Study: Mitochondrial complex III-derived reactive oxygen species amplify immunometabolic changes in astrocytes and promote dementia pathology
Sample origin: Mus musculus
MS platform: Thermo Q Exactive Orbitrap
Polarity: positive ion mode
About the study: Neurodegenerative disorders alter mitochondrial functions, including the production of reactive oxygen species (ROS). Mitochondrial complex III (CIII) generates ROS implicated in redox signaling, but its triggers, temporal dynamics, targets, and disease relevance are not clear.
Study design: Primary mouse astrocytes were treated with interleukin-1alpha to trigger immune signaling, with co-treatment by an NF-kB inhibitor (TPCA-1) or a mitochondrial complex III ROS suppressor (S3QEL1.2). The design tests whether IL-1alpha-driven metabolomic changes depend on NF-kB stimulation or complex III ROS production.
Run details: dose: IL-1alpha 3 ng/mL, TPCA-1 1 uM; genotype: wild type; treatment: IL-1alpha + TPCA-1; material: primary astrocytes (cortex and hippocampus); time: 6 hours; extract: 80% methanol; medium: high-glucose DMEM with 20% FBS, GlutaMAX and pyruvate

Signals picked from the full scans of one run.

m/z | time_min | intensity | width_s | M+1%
541.185 | 9.86 | 4.6e4 | 6 | -
125.082 | 9.86 | 4.2e4 | 12 | -
72.803 | 9.86 | 4.2e4 | 6 | -
621.222 | 9.86 | 3.1e4 | 12 | -
316.162 | 9.88 | 4.3e5 | 12 | -
206.072 | 9.88 | 1.5e5 | 12 | -
277.083 | 9.88 | 1.4e5 | 18 | -
399.648 | 9.88 | 1.4e5 | 12 | -
646.281 | 9.88 | 1.3e5 | 8 | -
427.623 | 9.88 | 1.3e5 | 10 | -
197.000 | 9.88 | 9.6e4 | 6 | -
208.081 | 9.88 | 4.6e4 | 10 | -
132.061 | 9.90 | 8.0e4 | 13 | -
284.571 | 9.90 | 7.6e4 | 14 | -
190.129 | 9.90 | 7.3e4 | 10 | -
318.083 | 9.90 | 7.1e4 | 16 | -
100.563 | 9.90 | 6.8e4 | 7 | -
258.075 | 9.92 | 1.1e5 | 17 | -
132.090 | 9.92 | 8.3e4 | 10 | -
142.050 | 9.92 | 4.5e4 | 69 | -
668.263 | 9.94 | 2.8e5 | 11 | -
457.625 | 9.94 | 2.6e5 | 17 | -
132.086 | 9.94 | 1.6e5 | 12 | -
410.131 | 9.94 | 9.7e4 | 10 | -
232.076 | 9.94 | 7.3e4 | 6 | -
153.066 | 9.94 | 6.6e4 | 85 | -
596.715 | 9.94 | 6.2e4 | 6 | -
400.163 | 9.96 | 3.6e5 | 6 | -
249.155 | 9.96 | 3.2e5 | 13 | -
468.163 | 9.96 | 2.3e5 | 5 | -
86.096 | 9.96 | 1.8e5 | 36 | -
162.112 | 9.96 | 1.3e5 | 6 | -
542.231 | 9.96 | 1.2e5 | 7 | -
115.050 | 9.96 | 9.0e4 | 10 | -
181.162 | 9.96 | 7.7e4 | 27 | -
72.055 | 9.96 | 6.8e4 | 12 | -
280.075 | 9.98 | 2.9e5 | 22 | -
339.607 | 9.98 | 2.9e5 | 8 | 39
692.250 | 9.98 | 2.2e5 | 7 | 39
486.170 | 9.98 | 2.1e5 | 7 | 47
114.055 | 9.98 | 1.9e5 | 52 | -
170.032 | 9.98 | 1.9e5 | 10 | -
191.102 | 9.98 | 1.5e5 | 13 | -
579.200 | 9.98 | 1.2e5 | 7 | -
344.133 | 9.98 | 1.1e5 | 12 | -
290.104 | 9.98 | 1.1e5 | 8 | -
566.218 | 9.98 | 9.9e4 | 6 | -
351.157 | 9.98 | 9.0e4 | 7 | -
285.127 | 9.98 | 8.8e4 | 6 | -
467.144 | 9.98 | 8.3e4 | 8 | -
122.060 | 9.98 | 5.5e4 | 7 | -
246.087 | 9.98 | 4.7e4 | 10 | -
120.060 | 10.00 | 2.5e5 | 12 | -
140.068 | 10.00 | 1.0e5 | 17 | -
648.204 | 10.00 | 9.9e4 | 6 | -
202.082 | 10.00 | 8.9e4 | 8 | -
343.164 | 10.00 | 8.7e4 | 7 | -
185.092 | 10.00 | 7.6e4 | 15 | -
139.086 | 10.00 | 5.7e4 | 10 | -
186.034 | 10.00 | 5.5e4 | 24 | -
155.081 | 10.00 | 5.2e4 | 10 | -
217.129 | 10.02 | 4.2e5 | 11 | -
598.215 | 10.02 | 2.0e5 | 7 | -
201.071 | 10.02 | 1.7e5 | 11 | -
400.636 | 10.02 | 1.4e5 | 9 | 65
243.082 | 10.02 | 1.2e5 | 18 | -
271.584 | 10.02 | 1.1e5 | 7 | -
111.091 | 10.02 | 9.7e4 | 7 | -
518.195 | 10.02 | 8.9e4 | 8 | -
497.113 | 10.02 | 8.8e4 | 5 | -
470.162 | 10.02 | 8.3e4 | 5 | -
114.558 | 10.02 | 8.1e4 | 11 | -
161.056 | 10.02 | 7.4e4 | 22 | -
113.071 | 10.02 | 6.4e4 | 95 | -
468.140 | 10.04 | 3.3e5 | 9 | -
230.095 | 10.04 | 3.0e5 | 14 | -
405.208 | 10.04 | 2.6e5 | 11 | -
235.079 | 10.04 | 2.2e5 | 9 | -
252.077 | 10.04 | 2.1e5 | 8 | -
330.122 | 10.04 | 1.5e5 | 11 | 41
190.118 | 10.04 | 1.0e5 | 8 | -
87.079 | 10.04 | 1.0e5 | 11 | -
158.165 | 10.04 | 9.9e4 | 20 | -
472.150 | 10.04 | 9.3e4 | 9 | -
511.235 | 10.04 | 7.9e4 | 8 | -
529.187 | 10.04 | 7.3e4 | 5 | -
241.129 | 10.04 | 7.0e4 | 14 | -
125.107 | 10.04 | 6.3e4 | 9 | -
341.107 | 10.06 | 1.2e5 | 11 | -
411.145 | 10.06 | 8.6e4 | 6 | -
261.093 | 10.08 | 3.7e5 | 12 | -
214.067 | 10.08 | 3.5e5 | 12 | -
217.067 | 10.08 | 1.6e5 | 6 | -
143.081 | 10.08 | 1.6e5 | 15 | -
262.128 | 10.08 | 1.3e5 | 13 | -
88.076 | 10.08 | 1.0e5 | 13 | -
401.635 | 10.08 | 1.0e5 | 7 | -
380.152 | 10.10 | 3.4e5 | 6 | 12
156.089 | 10.10 | 3.1e5 | 12 | -
156.066 | 10.10 | 3.1e5 | 11 | -
121.062 | 10.10 | 3.0e5 | 14 | -
488.177 | 10.10 | 2.3e5 | 13 | -
781.299 | 10.10 | 2.1e5 | 9 | -
92.059 | 10.10 | 2.1e5 | 15 | -
112.087 | 10.10 | 1.7e5 | 8 | -
344.090 | 10.10 | 1.6e5 | 12 | -
535.235 | 10.10 | 1.4e5 | 9 | -
359.069 | 10.10 | 1.4e5 | 13 | -
761.586 | 10.10 | 1.3e5 | 23 | -
164.067 | 10.10 | 1.3e5 | 18 | -
419.125 | 10.10 | 1.2e5 | 8 | -
530.686 | 10.10 | 1.1e5 | 6 | 66
331.606 | 10.10 | 9.6e4 | 7 | -
272.085 | 10.10 | 8.8e4 | 13 | -
366.115 | 10.10 | 7.6e4 | 17 | -
218.150 | 10.10 | 4.2e4 | 9 | -
487.181 | 10.10 | 3.8e4 | 11 | -
154.049 | 10.10 | 3.8e4 | 20 | -
333.114 | 10.10 | 3.1e4 | 14 | -
362.155 | 10.12 | 3.6e5 | 9 | -
331.614 | 10.12 | 1.3e5 | 6 | -
228.082 | 10.12 | 8.5e4 | 12 | -
90.052 | 10.14 | 2.9e5 | 8 | -
272.108 | 10.14 | 9.3e4 | 12 | -
369.061 | 10.14 | 9.1e4 | 12 | -
662.221 | 10.14 | 8.9e4 | 6 | -
302.119 | 10.14 | 8.8e4 | 11 | -
201.054 | 10.14 | 7.6e4 | 9 | -
331.054 | 10.14 | 7.2e4 | 11 | -
168.065 | 10.14 | 7.1e4 | 13 | -
287.028 | 10.14 | 6.3e4 | 9 | -
384.109 | 10.14 | 6.1e4 | 9 | -
259.190 | 10.14 | 3.6e4 | 18 | -
322.097 | 10.16 | 4.0e5 | 19 | 24
760.583 | 10.16 | 3.2e5 | 21 | -
218.113 | 10.16 | 2.4e5 | 19 | -
269.039 | 10.16 | 2.0e5 | 10 | -
112.087 | 10.16 | 1.8e5 | 6 | -
213.071 | 10.16 | 1.6e5 | 17 | -
500.111 | 10.16 | 1.4e5 | 14 | -
262.077 | 10.16 | 1.3e5 | 18 | -
590.197 | 10.16 | 1.1e5 | 8 | -
462.156 | 10.16 | 1.1e5 | 8 | -
97.076 | 10.16 | 1.1e5 | 15 | -
134.071 | 10.16 | 9.1e4 | 5 | -
167.081 | 10.16 | 8.0e4 | 17 | -
120.075 | 10.16 | 7.8e4 | 14 | -
124.076 | 10.16 | 7.4e4 | 20 | -
297.104 | 10.16 | 7.3e4 | 13 | -
185.092 | 10.16 | 6.7e4 | 14 | -
142.050 | 10.16 | 6.4e4 | 7 | -
179.056 | 10.16 | 6.3e4 | 15 | -
154.086 | 10.16 | 5.8e4 | 17 | -
158.117 | 10.16 | 3.7e4 | 15 | -
82.052 | 10.18 | 4.2e5 | 12 | -
111.055 | 10.18 | 4.2e5 | 20 | -
171.112 | 10.18 | 3.9e5 | 15 | -
199.056 | 10.18 | 3.6e5 | 18 | -
175.119 | 10.18 | 3.5e5 | 24 | -
164.091 | 10.18 | 3.5e5 | 11 | -
147.112 | 10.18 | 3.4e5 | 12 | -
138.066 | 10.18 | 3.4e5 | 15 | -
177.123 | 10.18 | 3.4e5 | 13 | -
202.056 | 10.18 | 3.3e5 | 18 | 16
170.092 | 10.18 | 2.9e5 | 25 | -
194.032 | 10.18 | 2.9e5 | 8 | -
146.165 | 10.18 | 2.8e5 | 12 | -
247.166 | 10.18 | 2.7e5 | 14 | -
407.075 | 10.18 | 2.7e5 | 12 | -
367.065 | 10.18 | 2.2e5 | 14 | -
194.117 | 10.18 | 2.2e5 | 15 | -
154.044 | 10.18 | 2.1e5 | 15 | -
91.052 | 10.18 | 1.9e5 | 13 | -
420.074 | 10.18 | 1.8e5 | 13 | -
146.081 | 10.18 | 1.8e5 | 18 | -
111.068 | 10.18 | 1.6e5 | 5 | -
502.161 | 10.18 | 1.4e5 | 17 | -
139.050 | 10.18 | 1.4e5 | 10 | -
734.568 | 10.18 | 1.1e5 | 24 | -
136.075 | 10.18 | 1.1e5 | 18 | -
318.129 | 10.18 | 1.1e5 | 17 | -
389.098 | 10.18 | 1.1e5 | 8 | -
424.129 | 10.18 | 9.4e4 | 13 | -
389.047 | 10.18 | 9.0e4 | 12 | -
788.613 | 10.18 | 9.0e4 | 9 | -
810.598 | 10.18 | 8.9e4 | 13 | -
171.095 | 10.18 | 8.5e4 | 7 | -
386.145 | 10.18 | 8.3e4 | 5 | -
158.029 | 10.18 | 8.1e4 | 15 | -
762.592 | 10.18 | 8.0e4 | 12 | -
219.026 | 10.18 | 7.8e4 | 8 | -
291.021 | 10.18 | 6.5e4 | 6 | -
98.071 | 10.18 | 6.3e4 | 23 | -
72.081 | 10.20 | 3.6e5 | 12 | -
96.044 | 10.20 | 3.1e5 | 51 | -
511.155 | 10.20 | 3.1e5 | 8 | -
302.134 | 10.20 | 2.0e5 | 11 | -
406.131 | 10.20 | 1.6e5 | 12 | -
111.044 | 10.20 | 1.3e5 | 30 | -
122.096 | 10.20 | 1.3e5 | 18 | -
383.115 | 10.20 | 1.2e5 | 14 | -
259.092 | 10.20 | 1.2e5 | 11 | -
115.086 | 10.20 | 9.6e4 | 17 | -
120.080 | 10.20 | 9.0e4 | 12 | -
179.037 | 10.20 | 8.9e4 | 12 | -
782.566 | 10.20 | 7.7e4 | 18 | -
184.108 | 10.20 | 7.6e4 | 10 | -
184.097 | 10.20 | 7.4e4 | 14 | -
216.065 | 10.20 | 6.6e4 | 11 | -
215.157 | 10.20 | 5.9e4 | 40 | -
111.091 | 10.20 | 5.9e4 | 7 | -
786.598 | 10.20 | 5.1e4 | 27 | -
322.106 | 10.22 | 8.8e4 | 13 | -
202.107 | 10.22 | 8.4e4 | 20 | -
142.948 | 10.22 | 7.0e4 | 21 | -
156.101 | 10.22 | 7.0e4 | 11 | -
261.120 | 10.22 | 6.9e4 | 7 | -
160.108 | 10.22 | 6.6e4 | 5 | -
278.124 | 10.22 | 6.0e4 | 12 | -
513.152 | 10.22 | 5.2e4 | 7 | -
237.195 | 10.22 | 5.0e4 | 11 | -
367.164 | 10.22 | 4.6e4 | 13 | -
703.572 | 10.22 | 4.6e4 | 18 | -
732.551 | 10.22 | 3.6e4 | 12 | -
140.070 | 10.22 | 3.4e4 | 13 | -
272.017 | 10.24 | 2.1e5 | 21 | -
270.999 | 10.24 | 8.8e4 | 10 | -
238.067 | 10.24 | 8.3e4 | 23 | -
406.078 | 10.24 | 5.9e4 | 8 | -
198.076 | 10.24 | 5.4e4 | 10 | -
196.004 | 10.24 | 5.1e4 | 6 | -
349.031 | 10.24 | 4.6e4 | 5 | -
811.601 | 10.24 | 4.5e4 | 11 | -
265.065 | 10.24 | 4.0e4 | 5 | -
119.083 | 10.24 | 3.8e4 | 12 | -
167.089 | 10.24 | 3.5e4 | 11 | -
123.040 | 10.24 | 3.4e4 | 18 | -
312.059 | 10.26 | 3.7e5 | 8 | 19
241.016 | 10.26 | 3.3e5 | 7 | -
250.051 | 10.26 | 1.3e5 | 11 | -
274.012 | 10.26 | 1.1e5 | 14 | -
338.992 | 10.26 | 1.1e5 | 7 | -
351.068 | 10.26 | 9.5e4 | 12 | -
467.136 | 10.26 | 8.4e4 | 13 | -
321.015 | 10.26 | 8.4e4 | 8 | -
218.045 | 10.26 | 7.6e4 | 11 | -
89.060 | 10.26 | 5.8e4 | 38 | -
126.066 | 10.26 | 5.1e4 | 18 | -
408.078 | 10.26 | 4.3e4 | 10 | -
155.081 | 10.26 | 3.9e4 | 6 | -
140.082 | 10.26 | 3.6e4 | 17 | -
282.042 | 10.28 | 2.2e5 | 7 | -
214.049 | 10.28 | 2.2e5 | 12 | -
350.035 | 10.28 | 1.9e5 | 6 | -
287.065 | 10.28 | 1.2e5 | 8 | -
151.053 | 10.28 | 1.1e5 | 5 | -
367.120 | 10.28 | 8.3e4 | 10 | -
243.013 | 10.28 | 7.0e4 | 5 | -
324.116 | 10.28 | 6.9e4 | 5 | -
579.150 | 10.28 | 4.1e4 | 8 | -
188.091 | 10.28 | 4.1e4 | 14 | -
131.089 | 10.28 | 4.0e4 | 10 | -
81.033 | 10.28 | 4.0e4 | 19 | -
244.066 | 10.28 | 4.0e4 | 8 | -
220.117 | 10.28 | 3.8e4 | 15 | -
246.181 | 10.28 | 3.6e4 | 7 | -
307.025 | 10.30 | 9.2e4 | 13 | -
151.086 | 10.30 | 5.9e4 | 20 | -
142.086 | 10.30 | 5.5e4 | 23 | -
273.036 | 10.30 | 4.6e4 | 5 | -
140.107 | 10.30 | 4.5e4 | 25 | -
122.060 | 10.30 | 4.2e4 | 13 | -
248.112 | 10.30 | 3.5e4 | 10 | -
185.032 | 10.32 | 2.7e5 | 5 | -
304.100 | 10.32 | 2.5e5 | 7 | -
349.117 | 10.32 | 2.4e5 | 6 | -
184.180 | 10.32 | 2.1e5 | 7 | -
190.107 | 10.32 | 2.0e5 | 14 | -
151.047 | 10.32 | 2.0e5 | 5 | -
278.065 | 10.32 | 1.5e5 | 5 | -
153.991 | 10.32 | 1.4e5 | 6 | -
230.186 | 10.32 | 1.3e5 | 7 | -
262.997 | 10.32 | 1.1e5 | 8 | -
336.087 | 10.32 | 8.6e4 | 5 | -
188.004 | 10.32 | 7.6e4 | 5 | -
144.077 | 10.32 | 6.7e4 | 7 | -
735.570 | 10.32 | 6.7e4 | 23 | -
106.086 | 10.32 | 6.4e4 | 12 | -
158.096 | 10.32 | 5.1e4 | 12 | -
128.107 | 10.32 | 4.9e4 | 20 | -
116.143 | 10.32 | 4.6e4 | 10 | -
118.090 | 10.32 | 4.3e4 | 11 | -
150.112 | 10.32 | 3.8e4 | 8 | -
152.082 | 10.32 | 3.7e4 | 6 | -
176.091 | 10.32 | 3.7e4 | 7 | -
100.039 | 10.32 | 3.3e4 | 10 | -
109.076 | 10.32 | 3.3e4 | 19 | -
235.041 | 10.34 | 3.5e5 | 5 | -
219.097 | 10.34 | 1.6e5 | 5 | -
194.084 | 10.34 | 1.6e5 | 17 | -
214.090 | 10.34 | 1.5e5 | 11 | -
215.069 | 10.34 | 1.3e5 | 7 | -
265.085 | 10.34 | 9.5e4 | 8 | -
308.090 | 10.34 | 9.5e4 | 10 | -
138.055 | 10.34 | 8.6e4 | 19 | -
298.037 | 10.34 | 7.5e4 | 6 | -
251.123 | 10.34 | 6.6e4 | 5 | -
382.025 | 10.34 | 6.2e4 | 6 | -
186.076 | 10.34 | 4.8e4 | 10 | -
150.055 | 10.34 | 3.7e4 | 10 | -
330.139 | 10.36 | 1.9e5 | 5 | -
145.049 | 10.36 | 1.9e5 | 5 | -
127.039 | 10.36 | 1.5e5 | 11 | -
111.026 | 10.36 | 1.5e5 | 10 | -
192.065 | 10.36 | 1.3e5 | 4 | -
184.030 | 10.36 | 1.3e5 | 7 | -
264.107 | 10.36 | 1.3e5 | 8 | -
386.145 | 10.36 | 1.1e5 | 7 | -
204.086 | 10.36 | 1.0e5 | 14 | -
173.023 | 10.36 | 9.4e4 | 11 | -
151.053 | 10.36 | 8.2e4 | 5 | -
98.060 | 10.36 | 7.7e4 | 17 | -
142.050 | 10.36 | 7.5e4 | 18 | -
127.086 | 10.36 | 6.8e4 | 8 | -
111.025 | 10.36 | 6.3e4 | 11 | -
211.012 | 10.36 | 5.5e4 | 7 | -
116.107 | 10.36 | 4.0e4 | 19 | -
149.071 | 10.38 | 1.1e5 | 27 | -
120.102 | 10.38 | 8.8e4 | 5 | -
189.030 | 10.38 | 7.7e4 | 10 | -
82.048 | 10.38 | 6.5e4 | 21 | -
139.086 | 10.38 | 6.1e4 | 16 | -
246.976 | 10.40 | 6.3e4 | 7 | -
607.058 | 10.42 | 4.1e5 | 21 | 30
556.053 | 10.42 | 3.6e5 | 21 | -
495.062 | 10.42 | 3.4e5 | 8 | -
656.068 | 10.42 | 3.2e5 | 6 | -
79.450 | 10.42 | 3.0e5 | 15 | -
603.063 | 10.42 | 2.3e5 | 7 | 35
664.056 | 10.42 | 2.3e5 | 14 | -
367.149 | 10.42 | 2.0e5 | 14 | -
79.227 | 10.42 | 1.8e5 | 22 | -
366.132 | 10.42 | 1.7e5 | 9 | -
78.784 | 10.42 | 1.6e5 | 8 | -
79.672 | 10.42 | 1.5e5 | 24 | -
419.551 | 10.42 | 1.4e5 | 9 | -
79.449 | 10.42 | 1.1e5 | 8 | -
384.088 | 10.42 | 1.1e5 | 16 | -
135.055 | 10.42 | 1.0e5 | 5 | -
169.044 | 10.42 | 9.6e4 | 5 | -
266.021 | 10.42 | 9.5e4 | 19 | -
234.097 | 10.44 | 2.1e5 | 5 | -
445.054 | 10.44 | 1.8e5 | 7 | -
78.783 | 10.44 | 4.7e4 | 7 | -
873.074 | 10.46 | 3.3e5 | 11 | -
314.032 | 10.46 | 3.2e5 | 15 | -
339.047 | 10.46 | 2.2e5 | 9 | -
398.020 | 10.46 | 2.1e5 | 14 | -
283.121 | 10.46 | 2.1e5 | 11 | -
875.070 | 10.46 | 2.0e5 | 14 | -
720.054 | 10.46 | 1.9e5 | 8 | -
783.078 | 10.46 | 1.8e5 | 8 | -
341.044 | 10.46 | 1.6e5 | 11 | -
417.554 | 10.46 | 1.3e5 | 8 | -
553.557 | 10.46 | 1.3e5 | 7 | -
273.018 | 10.46 | 6.9e4 | 13 | -
552.558 | 10.46 | 5.8e4 | 11 | -
387.035 | 10.48 | 4.2e5 | 6 | 31
523.048 | 10.48 | 2.9e5 | 7 | -
785.077 | 10.48 | 2.5e5 | 9 | -
388.033 | 10.48 | 2.4e5 | 6 | -
94.045 | 10.48 | 2.3e5 | 8 | -
773.075 | 10.48 | 2.2e5 | 6 | -
376.050 | 10.48 | 1.6e5 | 7 | -
714.562 | 10.48 | 1.5e5 | 8 | -
781.083 | 10.48 | 1.5e5 | 4 | -
399.024 | 10.48 | 1.5e5 | 8 | -
557.052 | 10.48 | 1.5e5 | 5 | -
253.032 | 10.48 | 1.2e5 | 9 | -
152.070 | 10.48 | 1.1e5 | 7 | -
670.031 | 10.48 | 5.9e4 | 9 | -
85.052 | 10.50 | 3.4e5 | 11 | -
112.039 | 10.50 | 3.3e5 | 12 | -
344.041 | 10.50 | 3.1e5 | 15 | -
110.060 | 10.50 | 2.9e5 | 66 | -
190.118 | 10.50 | 2.8e5 | 12 | -
787.073 | 10.50 | 2.7e5 | 8 | -
398.032 | 10.50 | 2.6e5 | 13 | -
127.021 | 10.50 | 2.5e5 | 8 | -
723.050 | 10.50 | 2.5e5 | 12 | -
522.120 | 10.50 | 2.0e5 | 5 | -
312.116 | 10.50 | 1.9e5 | 8 | -
554.554 | 10.50 | 1.9e5 | 7 | -
711.567 | 10.50 | 1.8e5 | 13 | -
294.987 | 10.50 | 1.6e5 | 14 | -
127.019 | 10.50 | 1.5e5 | 8 | -
108.011 | 10.50 | 9.0e4 | 14 | -
102.078 | 10.50 | 7.4e4 | 6 | -
232.043 | 10.52 | 4.2e5 | 6 | -
88.063 | 10.52 | 3.8e5 | 5 | -
